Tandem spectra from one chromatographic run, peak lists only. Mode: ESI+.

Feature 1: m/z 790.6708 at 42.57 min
strong (>30%): 184.085 142.137
medium (5-30%): 607.587 186.087 185.063 88.048
weak (<5%): 731.598 87.067 86.064

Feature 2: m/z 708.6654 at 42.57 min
strong (>30%): 668.515 663.468 649.538 607.449 566.778 551.355 401.408 368.651 184.078 109.126

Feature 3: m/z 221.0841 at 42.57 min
strong (>30%): 148.991
medium (5-30%): 209.042 177.049 93.031 91.078 74.982 72.979 57.065
weak (<5%): 120.960 109.044

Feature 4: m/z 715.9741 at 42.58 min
strong (>30%): 605.996 578.941 542.868 514.837 510.895 468.854 426.874 399.740 384.719 356.802

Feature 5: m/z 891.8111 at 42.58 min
strong (>30%): 604.642 603.637 602.558 594.410 593.551 592.552 591.646 590.642
medium (5-30%): 806.665 95.103

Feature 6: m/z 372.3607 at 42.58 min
strong (>30%): 358.776 356.058 286.018 147.053 130.090 129.020 111.035 101.055 91.063 73.018

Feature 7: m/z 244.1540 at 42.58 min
strong (>30%): 82.968 54.997
medium (5-30%): 226.083 216.206 215.856 162.080 159.963 113.953 72.924 69.010

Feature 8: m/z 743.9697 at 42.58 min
strong (>30%): 540.951 286.337 184.046
medium (5-30%): 622.837 621.685 527.874 513.654 498.942 471.749 456.867

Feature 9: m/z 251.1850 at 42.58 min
strong (>30%): 235.170 234.154 59.003 56.967
medium (5-30%): 223.904 210.069 196.112 149.994 148.941 59.948

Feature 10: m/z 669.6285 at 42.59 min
strong (>30%): 372.368 371.357 370.318 369.289
medium (5-30%): 176.022 162.055 161.168 149.105 148.152 95.101

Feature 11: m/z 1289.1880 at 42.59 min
strong (>30%): 369.416
medium (5-30%): 808.970 651.481 628.236 573.563 563.946 554.944 464.902 176.830 147.175

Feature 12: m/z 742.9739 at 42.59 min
strong (>30%): 619.907 577.972 538.161 537.851 510.819 495.904 453.882 411.916 183.992
medium (5-30%): 398.754

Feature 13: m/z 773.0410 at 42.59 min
strong (>30%): 539.878 508.039 465.955 370.049 295.012 240.042 238.878 225.110 221.051 149.003

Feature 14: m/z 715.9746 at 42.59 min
strong (>30%): 607.057 592.945 579.934 543.970 515.707 511.961 484.805 469.838 427.766 426.701

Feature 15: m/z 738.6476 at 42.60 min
strong (>30%): 184.093
medium (5-30%): 185.086
weak (<5%): 721.621 492.967

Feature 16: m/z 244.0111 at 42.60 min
strong (>30%): 83.053 54.957
medium (5-30%): 216.057 159.975 134.060 95.071 72.967
weak (<5%): 148.052 147.048 141.092

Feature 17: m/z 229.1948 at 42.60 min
strong (>30%): 100.016 69.029
medium (5-30%): 150.953 115.074 114.034 109.136 108.003 95.021 88.091 54.968

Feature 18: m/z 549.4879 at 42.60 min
strong (>30%): 549.490
medium (5-30%): 135.007 123.120 109.052 97.091 95.063 83.047 81.030 71.078 69.022

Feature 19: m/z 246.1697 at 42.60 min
strong (>30%): 115.035 68.950
medium (5-30%): 218.005 163.933 161.876 99.132 96.928 95.090 73.042 54.953

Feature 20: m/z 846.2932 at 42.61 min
strong (>30%): 575.516 549.490 547.460 295.178 239.148 224.998 221.149 184.036 167.054
medium (5-30%): 299.092

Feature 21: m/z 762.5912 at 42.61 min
strong (>30%): 184.021
medium (5-30%): 186.025 185.032
weak (<5%): 86.013

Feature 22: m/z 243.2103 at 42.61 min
strong (>30%): 187.057 160.998 147.110 135.131 133.177 107.041 102.119 95.092 81.105 54.968

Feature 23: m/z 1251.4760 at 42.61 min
strong (>30%): 620.787 538.898
medium (5-30%): 621.300 578.813 496.828 468.807 454.732 412.914 369.375 147.103

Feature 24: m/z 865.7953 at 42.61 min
strong (>30%): 780.613 721.506 597.546 592.638 591.478 567.507 566.421 565.801 565.445 564.643

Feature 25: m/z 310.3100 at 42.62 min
strong (>30%): 101.015 97.059 59.039 56.968
medium (5-30%): 250.144 134.999 111.043 95.101 68.994 59.963

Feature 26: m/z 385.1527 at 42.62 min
strong (>30%): 299.105 227.012 225.078 223.084 221.089 167.108
medium (5-30%): 359.020 297.103 240.985 238.942

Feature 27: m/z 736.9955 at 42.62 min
strong (>30%): 659.124 658.771 525.797 88.078
medium (5-30%): 552.992 514.817 510.958 468.821 441.788 426.867

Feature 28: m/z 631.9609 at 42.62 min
strong (>30%): 550.002 523.007 465.904 423.913 396.990 357.827
medium (5-30%): 507.789 382.082 381.720 353.673

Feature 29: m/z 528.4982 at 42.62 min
strong (>30%): 184.106 104.032 102.119
medium (5-30%): 511.427 103.122 86.066
weak (<5%): 346.315 144.879

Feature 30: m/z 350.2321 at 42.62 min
strong (>30%): 294.164 252.105 206.023 171.025 164.111 74.106
medium (5-30%): 161.138 147.999 133.074 99.028

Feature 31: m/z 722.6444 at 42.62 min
strong (>30%): 361.347 102.116 74.009
medium (5-30%): 706.810 665.525 578.463 328.325 216.156 202.127 75.088

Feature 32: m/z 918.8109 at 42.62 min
strong (>30%): 74.052
medium (5-30%): 901.011 884.169 774.675 650.574 604.723 417.396 264.261 99.916 88.047

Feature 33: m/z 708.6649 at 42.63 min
strong (>30%): 639.465 621.551 369.392 367.109 149.115 146.957 134.998 108.969 107.139 81.022

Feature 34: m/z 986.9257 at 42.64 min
strong (>30%): 369.457 338.359 147.153 102.078
medium (5-30%): 986.934 303.221 254.273 135.137 123.069 107.007

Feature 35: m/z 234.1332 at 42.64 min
strong (>30%): 217.231 173.068 154.978 111.046
medium (5-30%): 216.853 147.133 129.051 101.003 82.991 54.953

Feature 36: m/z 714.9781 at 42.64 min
strong (>30%): 605.072 577.960 542.005 509.959 482.838 467.837 440.693 425.787 383.774
medium (5-30%): 514.035

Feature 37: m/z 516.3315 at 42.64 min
strong (>30%): 119.064 102.135
medium (5-30%): 415.170 355.366 327.234 85.104
weak (<5%): 499.258 498.406 135.050 123.061

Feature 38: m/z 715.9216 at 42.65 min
strong (>30%): 606.002 579.044 542.903 514.780 511.001 468.879 441.852 426.780 384.791 356.834

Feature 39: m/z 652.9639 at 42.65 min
strong (>30%): 554.009
medium (5-30%): 586.046 526.872 512.216 511.811 484.889 469.794 442.650 427.699 385.703

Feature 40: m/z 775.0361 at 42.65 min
strong (>30%): 509.994 315.317 314.294
medium (5-30%): 715.066 577.943 541.916 513.834 467.802 440.684 425.812

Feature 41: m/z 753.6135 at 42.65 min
strong (>30%): 184.052
medium (5-30%): 570.509 186.118 185.043

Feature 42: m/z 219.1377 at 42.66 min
strong (>30%): 100.118
medium (5-30%): 174.119 156.051 154.965 112.067 111.081 101.043 84.036 82.897 54.932

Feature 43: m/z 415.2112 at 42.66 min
strong (>30%): 120.051 119.099
medium (5-30%): 345.892 344.904 216.159 129.150 123.099 99.021 74.052 73.007

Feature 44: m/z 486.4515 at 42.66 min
strong (>30%): 59.984
medium (5-30%): 469.430 426.255 403.041 402.683 374.932 337.088 303.231 285.189 226.931

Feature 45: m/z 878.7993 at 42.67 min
strong (>30%): 184.112
medium (5-30%): 605.543 604.529 603.559 580.518 579.658 578.525 577.537 86.106 74.014

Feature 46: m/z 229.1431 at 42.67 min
strong (>30%): 100.065
medium (5-30%): 151.054 115.058 114.098 108.036 95.028 88.086 83.103 69.000 54.978

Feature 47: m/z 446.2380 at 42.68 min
strong (>30%): 359.968 359.089 99.061
medium (5-30%): 342.019 204.078 203.022 167.132 148.984 90.974 73.059

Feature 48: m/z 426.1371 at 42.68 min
strong (>30%): 383.820 356.012 271.131 229.233 228.897 100.966
medium (5-30%): 397.843 369.897 354.838 349.046

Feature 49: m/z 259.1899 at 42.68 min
strong (>30%): 175.137 161.082 147.110 133.121 123.039 118.993 105.059 95.004 56.991
medium (5-30%): 217.016

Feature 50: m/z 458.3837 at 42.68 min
strong (>30%): 308.258 203.106 181.121 127.156
medium (5-30%): 199.137 139.145 121.072 109.074 102.113 88.006

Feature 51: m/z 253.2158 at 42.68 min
strong (>30%): 197.113 141.068 123.025 109.061 99.013 95.083 56.976
medium (5-30%): 179.150 137.053 81.115

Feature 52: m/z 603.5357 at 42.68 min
strong (>30%): 265.167 264.173 135.062 109.132 97.060 95.052 83.091 81.104 69.062 66.956

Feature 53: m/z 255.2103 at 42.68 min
strong (>30%): 213.052 199.043 195.019 159.155 142.111 114.045 97.106 95.026 68.995 56.985

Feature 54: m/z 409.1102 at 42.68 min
strong (>30%): 271.090 228.946
medium (5-30%): 391.052 381.040 356.715 201.211 151.060 95.080 71.069 56.926

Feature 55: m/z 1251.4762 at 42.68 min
strong (>30%): 618.870
medium (5-30%): 558.689 537.061 536.722 510.056 494.057 452.754 410.745 382.656 354.998

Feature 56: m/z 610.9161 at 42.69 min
strong (>30%): 356.096 355.127
medium (5-30%): 510.801 426.845 384.979 300.072 299.063 239.973 239.101 221.085

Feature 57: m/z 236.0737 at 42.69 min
strong (>30%): 219.023 180.040 140.994 95.097 56.988
medium (5-30%): 179.076 102.123 77.108 58.001 55.960

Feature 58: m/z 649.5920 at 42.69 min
strong (>30%): 522.924 465.922 373.140 361.234 265.267 264.261 97.107 95.038 81.024
medium (5-30%): 163.144

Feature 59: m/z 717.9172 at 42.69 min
strong (>30%): 607.873 580.884 552.040 544.774 523.800 512.937 485.035 470.880 428.997 184.145

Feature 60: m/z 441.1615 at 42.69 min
strong (>30%): 356.742 99.083
medium (5-30%): 398.778 381.321 370.946 352.281 181.152 159.042 102.085 56.913

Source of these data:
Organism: Homo sapiens
Acquired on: Orbitrap Eclipse
Run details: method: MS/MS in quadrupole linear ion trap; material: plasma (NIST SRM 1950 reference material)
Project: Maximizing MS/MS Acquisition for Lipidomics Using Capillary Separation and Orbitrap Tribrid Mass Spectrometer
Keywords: lipidomics, nanoLC, tribrid instrument
